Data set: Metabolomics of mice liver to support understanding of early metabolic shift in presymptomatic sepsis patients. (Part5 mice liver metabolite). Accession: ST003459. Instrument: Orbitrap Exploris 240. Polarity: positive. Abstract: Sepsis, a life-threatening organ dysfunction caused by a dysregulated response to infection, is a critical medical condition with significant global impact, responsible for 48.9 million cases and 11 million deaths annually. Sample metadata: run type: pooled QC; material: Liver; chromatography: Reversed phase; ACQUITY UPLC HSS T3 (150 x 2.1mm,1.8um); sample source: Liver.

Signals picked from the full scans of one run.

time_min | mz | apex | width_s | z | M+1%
7.04 | 509.274 | 5.3e5 | 2 | - | -
7.04 | 756.450 | 4.0e5 | 3 | - | -
7.04 | 762.414 | 3.4e5 | 3 | - | -
7.04 | 778.765 | 3.2e5 | 3 | - | -
7.04 | 735.824 | 2.4e5 | 3 | - | -
7.04 | 797.164 | 1.7e5 | 3 | - | -
7.04 | 171.102 | 1.3e5 | 4 | - | -
7.05 | 529.330 | 1.2e6 | 3 | 2 | 63
7.05 | 786.938 | 1.1e6 | 3 | 2 | 145
7.05 | 630.354 | 8.5e5 | 4 | - | -
7.05 | 629.752 | 7.6e5 | 4 | - | -
7.05 | 445.288 | 7.5e5 | 3 | 2 | 42
7.05 | 299.140 | 7.4e5 | 3 | - | -
7.05 | 630.554 | 5.9e5 | 3 | - | -
7.05 | 593.087 | 5.1e5 | 3 | - | -
7.05 | 525.295 | 3.7e5 | 3 | - | -
7.05 | 525.128 | 3.6e5 | 3 | 3 | 100
7.05 | 486.771 | 3.4e5 | 3 | 2 | 57
7.05 | 855.444 | 2.1e5 | 3 | - | -
7.06 | 203.121 | 7.2e5 | 3 | - | -
7.06 | 790.449 | 4.3e5 | 3 | - | -
7.06 | 592.836 | 3.7e5 | 3 | - | -
7.06 | 741.414 | 3.1e5 | 2 | - | -
7.06 | 735.744 | 2.7e5 | 3 | - | -
7.06 | 793.618 | 2.6e5 | 3 | - | -
7.06 | 213.110 | 2.5e5 | 3 | - | -
7.06 | 141.091 | 2.4e5 | 10 | - | -
7.06 | 552.300 | 2.3e5 | 3 | - | -
7.06 | 441.307 | 1.6e5 | 3 | - | -
7.07 | 467.302 | 6.7e5 | 3 | 2 | 52
7.07 | 582.335 | 4.8e5 | 3 | - | -
7.07 | 697.415 | 4.5e5 | 3 | - | -
7.07 | 676.881 | 4.0e5 | 3 | - | -
7.07 | 346.234 | 3.8e5 | 3 | - | -
7.07 | 707.636 | 2.3e5 | 3 | - | -
7.07 | 378.239 | 2.0e5 | 5 | - | -
7.07 | 165.091 | 1.5e5 | 9 | - | -
7.08 | 658.792 | 1.2e6 | 3 | - | -
7.08 | 672.598 | 1.0e6 | 3 | - | -
7.08 | 398.209 | 8.6e5 | 4 | - | -
7.08 | 672.197 | 5.7e5 | 3 | - | -
7.08 | 449.276 | 5.2e5 | 3 | - | -
7.08 | 676.630 | 3.1e5 | 3 | 2 | 120
7.08 | 856.455 | 3.1e5 | 4 | - | -
7.08 | 723.392 | 3.1e5 | 6 | - | -
7.08 | 867.462 | 2.9e5 | 3 | - | -
7.08 | 325.222 | 2.7e5 | 5 | - | -
7.08 | 471.258 | 2.3e5 | 3 | - | -
7.08 | 123.080 | 1.7e5 | 5 | - | -
7.09 | 840.495 | 1.3e6 | 3 | - | -
7.09 | 633.232 | 1.3e6 | 3 | - | -
7.09 | 616.388 | 1.3e6 | 3 | 3 | 99
7.09 | 840.245 | 1.2e6 | 3 | 2 | 63
7.09 | 770.427 | 1.2e6 | 3 | - | -
7.09 | 611.250 | 1.1e6 | 3 | - | -
7.09 | 506.830 | 1.1e6 | 3 | - | -
7.09 | 672.400 | 8.8e5 | 3 | - | -
7.09 | 769.242 | 8.4e5 | 3 | 1 | 71
7.09 | 770.336 | 8.0e5 | 3 | - | -
7.09 | 770.701 | 8.0e5 | 4 | - | -
7.09 | 846.167 | 7.9e5 | 3 | - | -
7.09 | 769.334 | 7.7e5 | 3 | - | -
7.09 | 489.315 | 7.6e5 | 3 | - | -
7.09 | 839.994 | 7.5e5 | 3 | 1 | 48
7.09 | 706.392 | 7.2e5 | 3 | - | -
7.09 | 769.151 | 7.0e5 | 2 | 1 | 47
7.09 | 769.427 | 6.8e5 | 3 | - | -
7.09 | 706.309 | 6.5e5 | 3 | 3 | 65
7.09 | 769.517 | 6.3e5 | 3 | - | -
7.09 | 770.790 | 6.0e5 | 3 | - | -
7.09 | 845.965 | 5.9e5 | 4 | 2 | 62
7.09 | 756.420 | 5.3e5 | 3 | 2 | 79
7.09 | 847.469 | 4.7e5 | 4 | - | -
7.09 | 847.368 | 4.5e5 | 3 | - | -
7.09 | 846.367 | 4.4e5 | 3 | - | -
7.09 | 845.766 | 3.9e5 | 3 | 2 | 153
7.09 | 847.669 | 3.6e5 | 3 | - | -
7.09 | 770.880 | 3.5e5 | 3 | - | -
7.09 | 654.731 | 3.4e5 | 3 | 3 | 104
7.09 | 939.962 | 2.8e5 | 4 | - | -
7.09 | 846.568 | 2.4e5 | 3 | - | -
7.09 | 940.184 | 2.3e5 | 3 | - | -
7.09 | 706.892 | 2.2e5 | 7 | 2 | 112
7.09 | 125.096 | 1.6e5 | 5 | - | -
7.09 | 179.064 | 1.3e5 | 177 | - | -
7.10 | 770.608 | 9.9e5 | 4 | - | -
7.10 | 770.518 | 8.7e5 | 3 | - | -
7.10 | 88.022 | 7.9e5 | 3 | - | -
7.10 | 769.061 | 7.8e5 | 3 | - | -
7.10 | 870.267 | 7.2e5 | 3 | - | -
7.10 | 846.066 | 7.1e5 | 3 | - | -
7.10 | 870.467 | 6.9e5 | 3 | - | -
7.10 | 769.609 | 6.5e5 | 3 | - | -
7.10 | 870.065 | 6.3e5 | 3 | - | -
7.10 | 706.477 | 5.9e5 | 3 | - | -
7.10 | 847.571 | 5.9e5 | 3 | - | -
7.10 | 847.268 | 5.6e5 | 3 | - | -
7.10 | 706.226 | 5.6e5 | 3 | - | -
7.10 | 285.131 | 5.1e5 | 3 | - | -
7.10 | 870.667 | 5.1e5 | 3 | - | -
7.10 | 768.971 | 5.0e5 | 3 | - | -
7.10 | 708.933 | 4.0e5 | 3 | 2 | 89
7.10 | 825.992 | 3.8e5 | 3 | - | -
7.10 | 621.060 | 3.7e5 | 3 | 3 | 115
7.10 | 769.788 | 3.5e5 | 5 | - | -
7.10 | 870.868 | 3.3e5 | 3 | - | -
7.10 | 772.610 | 2.9e5 | 5 | - | -
7.10 | 705.395 | 2.9e5 | 5 | - | -
7.10 | 823.434 | 2.9e5 | 3 | - | -
7.10 | 812.945 | 2.7e5 | 4 | - | -
7.10 | 683.879 | 2.1e5 | 3 | - | -
7.10 | 760.399 | 2.0e5 | 11 | - | -
7.10 | 87.080 | 1.2e5 | 10 | - | -
7.12 | 566.299 | 9.5e5 | 3 | - | -
7.12 | 511.328 | 7.0e5 | 3 | 2 | 53
7.12 | 245.138 | 4.1e5 | 3 | - | -
7.12 | 825.214 | 3.0e5 | 3 | - | -
7.12 | 490.267 | 2.7e5 | 4 | - | -
7.12 | 760.610 | 2.6e5 | 4 | - | -
7.12 | 748.720 | 2.5e5 | 3 | - | -
7.12 | 227.128 | 2.3e5 | 5 | - | -
7.12 | 185.117 | 2.2e5 | 11 | - | -
7.13 | 718.095 | 1.4e6 | 3 | - | -
7.13 | 753.412 | 1.2e6 | 3 | 2 | 78
7.13 | 720.097 | 9.9e5 | 3 | - | -
7.13 | 758.107 | 8.7e5 | 3 | 3 | 108
7.13 | 698.908 | 8.2e5 | 3 | 2 | 63
7.13 | 615.511 | 7.3e5 | 3 | - | -
7.13 | 615.224 | 6.0e5 | 3 | - | -
7.13 | 466.274 | 4.9e5 | 2 | - | -
7.13 | 729.434 | 4.6e5 | 3 | 3 | 122
7.13 | 909.527 | 4.2e5 | 3 | - | -
7.13 | 86.096 | 3.4e5 | 8 | - | -
7.13 | 306.155 | 2.3e5 | 6 | - | -
7.13 | 832.817 | 1.9e5 | 3 | - | -
7.14 | 861.311 | 1.2e6 | 3 | - | -
7.14 | 593.328 | 1.1e6 | 3 | - | -
7.14 | 717.426 | 9.4e5 | 3 | 1 | 41
7.14 | 861.512 | 8.3e5 | 3 | - | -
7.14 | 533.341 | 7.9e5 | 3 | - | -
7.14 | 219.138 | 6.5e5 | 3 | - | -
7.14 | 821.960 | 5.9e5 | 3 | - | -
7.14 | 797.124 | 5.7e5 | 3 | - | -
7.14 | 860.709 | 5.4e5 | 3 | - | -
7.14 | 909.727 | 5.1e5 | 3 | - | -
7.14 | 719.928 | 5.0e5 | 3 | 3 | 132
7.14 | 757.942 | 4.4e5 | 3 | 3 | 206
7.14 | 146.118 | 4.3e5 | 9 | - | -
7.14 | 762.387 | 4.0e5 | 6 | - | -
7.14 | 719.387 | 3.0e5 | 5 | - | -
7.15 | 821.708 | 7.5e5 | 3 | - | -
7.15 | 555.355 | 6.9e5 | 2 | - | -
7.15 | 229.143 | 5.1e5 | 3 | - | -
7.15 | 335.134 | 3.9e5 | 3 | - | -
7.15 | 301.162 | 3.9e5 | 3 | - | -
7.15 | 724.256 | 2.7e5 | 3 | - | -
7.16 | 675.667 | 1.2e6 | 3 | - | -
7.16 | 675.567 | 1.2e6 | 3 | - | -
7.16 | 675.366 | 1.0e6 | 4 | 2 | 50
7.16 | 229.227 | 8.8e5 | 3 | - | -
7.16 | 764.855 | 8.4e5 | 4 | - | -
7.16 | 844.208 | 7.9e5 | 3 | - | -
7.16 | 844.080 | 6.7e5 | 5 | - | -
7.16 | 844.333 | 6.2e5 | 3 | - | -
7.16 | 750.853 | 5.2e5 | 3 | - | -
7.16 | 688.271 | 4.9e5 | 3 | - | -
7.16 | 765.188 | 4.5e5 | 3 | - | -
7.16 | 765.078 | 4.4e5 | 4 | - | -
7.16 | 752.850 | 3.5e5 | 4 | - | -
7.16 | 964.523 | 2.8e5 | 3 | - | -
7.16 | 169.122 | 2.7e5 | 5 | - | -
7.16 | 111.092 | 1.8e5 | 57 | - | -
7.17 | 750.296 | 1.2e6 | 4 | 3 | 129
7.17 | 675.467 | 1.2e6 | 4 | - | -
7.17 | 843.954 | 7.2e5 | 3 | 2 | 66
7.17 | 764.744 | 6.6e5 | 4 | - | -
7.17 | 750.185 | 6.4e5 | 3 | - | -
7.17 | 675.266 | 6.1e5 | 3 | 2 | 133
7.17 | 764.634 | 5.9e5 | 3 | 3 | 100
7.17 | 688.370 | 5.7e5 | 3 | - | -
7.17 | 688.471 | 5.6e5 | 5 | - | -
7.17 | 577.367 | 5.6e5 | 3 | 2 | 57
7.17 | 716.611 | 5.5e5 | 3 | 3 | 112
7.17 | 332.197 | 5.0e5 | 3 | - | -
7.17 | 688.673 | 5.0e5 | 3 | - | -
7.17 | 752.961 | 4.0e5 | 4 | - | -
7.17 | 645.149 | 3.5e5 | 4 | - | -
7.17 | 107.085 | 3.5e5 | 7 | - | -
7.17 | 702.603 | 2.8e5 | 3 | - | -
7.17 | 677.667 | 1.8e5 | 4 | - | -
7.18 | 716.721 | 9.8e5 | 4 | - | -
7.18 | 811.467 | 9.4e5 | 3 | 2 | 51
7.18 | 716.832 | 7.2e5 | 4 | - | -
7.18 | 958.950 | 7.0e5 | 3 | - | -
7.18 | 378.239 | 6.6e5 | 3 | - | -
7.18 | 806.185 | 6.5e5 | 4 | - | -
7.18 | 599.381 | 5.3e5 | 3 | - | -
7.18 | 227.175 | 5.3e5 | 3 | - | -
7.18 | 702.380 | 5.1e5 | 4 | - | -
7.18 | 576.210 | 5.1e5 | 3 | - | -
7.18 | 717.056 | 4.7e5 | 3 | - | -
7.18 | 806.313 | 4.5e5 | 3 | - | -
7.18 | 777.309 | 4.4e5 | 3 | - | -
7.18 | 782.786 | 4.3e5 | 3 | 3 | 77
7.18 | 866.140 | 4.1e5 | 4 | - | -
7.18 | 733.398 | 3.7e5 | 4 | - | -
7.18 | 699.879 | 3.7e5 | 3 | - | -
7.18 | 223.130 | 3.2e5 | 4 | - | -
7.18 | 824.569 | 3.1e5 | 3 | - | -
7.18 | 782.618 | 3.0e5 | 3 | 2 | 112
7.18 | 717.168 | 2.8e5 | 3 | - | -
7.18 | 614.243 | 2.5e5 | 3 | - | -
7.18 | 824.449 | 2.4e5 | 5 | - | -
7.18 | 163.075 | 2.3e5 | 3 | - | -
7.18 | 711.485 | 1.8e5 | 3 | - | -
7.18 | 733.508 | 1.8e5 | 5 | - | -
7.18 | 72.081 | 1.4e5 | 7 | - | -
7.19 | 959.752 | 1.4e6 | 3 | - | -
7.19 | 799.293 | 1.3e6 | 3 | 1 | 71
7.19 | 959.952 | 9.0e5 | 3 | - | -
7.19 | 685.969 | 8.9e5 | 3 | - | -
7.19 | 733.062 | 7.9e5 | 3 | - | -
7.19 | 685.253 | 7.6e5 | 3 | - | -
7.19 | 806.438 | 6.7e5 | 3 | - | -
7.19 | 811.802 | 6.6e5 | 3 | - | -
7.19 | 698.413 | 6.2e5 | 3 | 3 | 116
7.19 | 756.419 | 5.2e5 | 3 | 3 | 144
7.19 | 560.487 | 5.2e5 | 3 | - | -
7.19 | 811.300 | 5.2e5 | 3 | 3 | 173
7.19 | 695.688 | 5.0e5 | 3 | - | -
7.19 | 732.950 | 4.8e5 | 3 | 3 | 137
7.19 | 711.087 | 4.6e5 | 4 | - | -
7.19 | 699.780 | 4.5e5 | 3 | - | -
7.19 | 806.562 | 4.4e5 | 3 | - | -
7.19 | 88.076 | 3.8e5 | 168 | - | -
7.19 | 921.501 | 3.6e5 | 3 | - | -
7.19 | 711.187 | 3.6e5 | 3 | - | -
7.19 | 659.756 | 3.1e5 | 3 | - | -
7.19 | 698.144 | 2.7e5 | 3 | - | -
7.19 | 735.729 | 2.6e5 | 3 | - | -
7.20 | 840.226 | 1.4e6 | 3 | 2 | 93
7.20 | 672.183 | 1.2e6 | 3 | 1 | 19
7.20 | 672.784 | 1.1e6 | 3 | - | -
7.20 | 696.391 | 1.0e6 | 3 | 2 | 91
7.20 | 839.979 | 1.0e6 | 5 | 2 | 158
7.20 | 588.830 | 6.4e5 | 3 | 2 | 82
7.20 | 710.988 | 6.3e5 | 3 | - | -
7.20 | 97.076 | 5.9e5 | 96 | - | -
7.20 | 74.096 | 5.7e5 | 99 | - | -
7.20 | 672.985 | 5.6e5 | 3 | - | -
7.20 | 686.992 | 5.6e5 | 3 | - | -
7.20 | 789.985 | 5.0e5 | 3 | - | -
7.20 | 842.971 | 4.2e5 | 4 | - | -
7.20 | 686.113 | 4.2e5 | 3 | - | -
7.20 | 789.763 | 4.2e5 | 4 | 3 | 101
7.20 | 808.447 | 3.4e5 | 3 | 2 | 115
7.20 | 808.616 | 3.2e5 | 3 | 3 | 123
7.20 | 163.977 | 2.5e5 | 150 | - | -
7.21 | 857.985 | 1.1e6 | 3 | 2 | 60
7.21 | 686.590 | 9.4e5 | 3 | - | -
7.21 | 686.791 | 9.3e5 | 3 | - | -
7.21 | 629.365 | 5.1e5 | 3 | - | -
7.21 | 857.735 | 5.0e5 | 3 | 2 | 168
7.21 | 560.654 | 4.8e5 | 3 | - | -
7.21 | 756.628 | 4.6e5 | 4 | - | -
7.21 | 710.888 | 3.4e5 | 7 | - | -
7.21 | 809.110 | 3.4e5 | 3 | - | -
7.21 | 273.167 | 3.0e5 | 5 | - | -
7.21 | 117.091 | 2.3e5 | 5 | - | -
7.23 | 749.758 | 4.3e5 | 3 | - | -
7.23 | 830.252 | 3.9e5 | 3 | - | -
7.23 | 211.133 | 2.8e5 | 7 | - | -
7.23 | 207.159 | 2.2e5 | 5 | - | -
7.23 | 197.117 | 2.1e5 | 3 | - | -
7.23 | 73.065 | 1.9e5 | 6 | - | -
7.23 | 750.093 | 1.8e5 | 3 | - | -
7.23 | 100.076 | 1.6e5 | 5 | - | -
7.24 | 673.369 | 6.0e5 | 3 | - | -
7.24 | 817.469 | 5.3e5 | 3 | 3 | 78
7.24 | 720.132 | 3.9e5 | 3 | - | -
7.24 | 870.825 | 3.4e5 | 3 | 3 | 137
7.24 | 809.445 | 2.4e5 | 5 | - | -
7.24 | 88.968 | 2.0e5 | 33 | - | -
7.24 | 195.099 | 1.8e5 | 5 | - | -
7.25 | 710.127 | 1.4e6 | 3 | - | -
7.25 | 177.112 | 1.2e6 | 3 | - | -
7.25 | 155.047 | 1.1e6 | 3 | - | -
7.25 | 199.094 | 1.1e6 | 3 | - | -
7.25 | 103.039 | 9.9e5 | 3 | - | -
7.25 | 710.270 | 8.9e5 | 3 | - | -
7.25 | 332.197 | 8.5e5 | 3 | - | -
7.25 | 827.646 | 6.4e5 | 3 | - | -
7.25 | 710.413 | 6.1e5 | 3 | - | -
7.25 | 121.050 | 5.0e5 | 3 | - | -
7.25 | 649.362 | 4.8e5 | 3 | - | -
7.25 | 870.993 | 4.7e5 | 3 | - | -
7.25 | 167.107 | 4.7e5 | 6 | - | -
7.25 | 812.171 | 4.7e5 | 5 | - | -
7.25 | 746.853 | 4.4e5 | 5 | - | -
7.25 | 746.708 | 3.8e5 | 3 | - | -
7.25 | 741.841 | 3.5e5 | 4 | - | -
7.25 | 839.646 | 3.4e5 | 4 | - | -
7.25 | 649.110 | 3.3e5 | 3 | - | -
7.25 | 648.986 | 3.2e5 | 3 | - | -
7.25 | 871.325 | 3.2e5 | 3 | - | -
7.25 | 101.060 | 3.1e5 | 6 | - | -
7.25 | 818.307 | 2.5e5 | 3 | - | -
7.25 | 710.776 | 2.2e5 | 4 | - | -
7.26 | 830.147 | 1.4e6 | 3 | 3 | 117
7.26 | 356.255 | 1.4e6 | 3 | - | -
7.26 | 711.985 | 1.1e6 | 3 | - | -
7.26 | 711.842 | 1.1e6 | 3 | - | -
7.26 | 712.128 | 7.7e5 | 3 | - | -
7.26 | 711.698 | 6.7e5 | 4 | - | -
7.26 | 861.741 | 6.3e5 | 3 | - | -
7.26 | 746.996 | 4.6e5 | 3 | - | -
7.26 | 689.795 | 4.6e5 | 3 | - | -
7.26 | 649.236 | 3.8e5 | 3 | - | -
7.26 | 780.001 | 3.6e5 | 3 | - | -
7.26 | 104.963 | 2.1e5 | 103 | - | -
7.27 | 179.107 | 8.7e5 | 4 | - | -
7.27 | 689.395 | 7.3e5 | 3 | - | -
7.27 | 181.071 | 7.1e5 | 3 | - | -
7.27 | 163.060 | 6.7e5 | 3 | - | -
7.27 | 689.595 | 6.2e5 | 3 | - | -
7.27 | 861.492 | 5.7e5 | 4 | 2 | 95
7.27 | 392.255 | 5.5e5 | 4 | - | -
7.27 | 689.193 | 3.0e5 | 3 | - | -
7.28 | 88.022 | 8.6e5 | 3 | - | -
7.28 | 151.112 | 6.3e5 | 3 | - | -
7.28 | 171.102 | 5.3e5 | 3 | - | -
7.28 | 202.144 | 4.0e5 | 3 | - | -
7.28 | 183.102 | 3.7e5 | 8 | - | -
7.28 | 133.101 | 3.6e5 | 3 | - | -
7.28 | 169.122 | 2.0e5 | 3 | - | -
7.29 | 189.112 | 6.9e5 | 3 | - | -
7.29 | 265.035 | 6.5e5 | 3 | - | -
7.29 | 123.117 | 2.8e5 | 5 | - | -
7.30 | 799.099 | 4.8e5 | 3 | - | -
7.30 | 794.444 | 4.5e5 | 3 | - | -
7.30 | 171.138 | 2.7e5 | 31 | - | -
7.31 | 843.982 | 3.8e5 | 5 | - | -
7.32 | 155.107 | 8.4e5 | 4 | - | -
7.32 | 185.115 | 6.5e5 | 3 | - | -
7.32 | 195.099 | 5.6e5 | 3 | - | -
7.32 | 109.101 | 4.3e5 | 9 | - | -
7.35 | 843.729 | 5.2e5 | 6 | - | -
7.36 | 783.899 | 9.6e5 | 5 | - | -
7.37 | 734.596 | 1.1e6 | 3 | - | -
7.38 | 839.532 | 1.1e6 | 3 | - | -
7.38 | 783.700 | 9.5e5 | 3 | - | -
7.38 | 734.530 | 7.9e5 | 5 | - | -
7.40 | 225.043 | 1.2e6 | 3 | - | -
7.40 | 688.710 | 1.0e6 | 3 | - | -
7.40 | 789.058 | 9.2e5 | 5 | - | -
7.40 | 805.604 | 7.2e5 | 6 | - | -
7.40 | 191.972 | 5.3e5 | 31 | - | -
7.44 | 766.918 | 1.3e6 | 3 | - | -
7.45 | 767.066 | 9.2e5 | 4 | - | -
7.46 | 746.947 | 9.4e5 | 3 | - | -
7.47 | 773.103 | 7.9e5 | 5 | - | -
7.48 | 723.570 | 1.3e6 | 3 | - | -
7.48 | 309.227 | 1.1e6 | 5 | - | -
7.48 | 805.314 | 9.4e5 | 7 | - | -
7.49 | 203.086 | 6.2e5 | 21 | - | -
7.54 | 225.043 | 3.8e5 | 7 | - | -
7.55 | 786.140 | 8.0e5 | 4 | - | -
7.57 | 158.027 | 8.0e5 | 3 | - | -
7.60 | 167.107 | 2.7e5 | 5 | - | -
7.62 | 216.196 | 9.0e5 | 3 | - | -
7.63 | 203.128 | 1.2e6 | 3 | - | -
7.63 | 225.110 | 5.5e5 | 4 | - | -
7.65 | 527.330 | 8.3e5 | 3 | - | -
7.66 | 820.655 | 1.2e6 | 3 | - | -
7.66 | 205.143 | 1.2e6 | 2 | - | -
7.66 | 381.254 | 1.1e6 | 3 | - | -
7.67 | 257.222 | 1.4e6 | 3 | - | -
7.67 | 819.650 | 1.2e6 | 3 | - | -
7.67 | 205.122 | 7.0e5 | 3 | - | -
7.67 | 186.149 | 4.9e5 | 3 | - | -
7.68 | 315.134 | 7.0e5 | 3 | - | -
7.68 | 337.116 | 6.9e5 | 3 | - | -
7.68 | 367.269 | 4.6e5 | 3 | - | -
7.69 | 163.075 | 8.6e5 | 5 | - | -
7.69 | 384.296 | 7.1e5 | 3 | - | -
7.69 | 169.122 | 3.0e5 | 5 | - | -
7.69 | 201.149 | 2.7e5 | 6 | - | -
7.69 | 381.298 | 2.5e5 | 4 | - | -
7.73 | 217.122 | 1.1e6 | 3 | - | -
7.73 | 273.110 | 7.0e5 | 3 | - | -
7.73 | 107.070 | 3.4e5 | 5 | - | -
7.74 | 495.224 | 1.2e6 | 3 | - | -
7.75 | 199.180 | 4.6e5 | 3 | - | -
7.76 | 107.049 | 1.4e6 | 3 | - | -
7.76 | 243.195 | 1.4e6 | 3 | - | -
7.76 | 298.178 | 1.3e6 | 3 | - | -
7.76 | 242.212 | 1.1e6 | 3 | - | -
7.76 | 177.055 | 9.8e5 | 3 | - | -
7.76 | 227.212 | 6.9e5 | 3 | - | -
7.76 | 95.086 | 6.2e5 | 6 | - | -
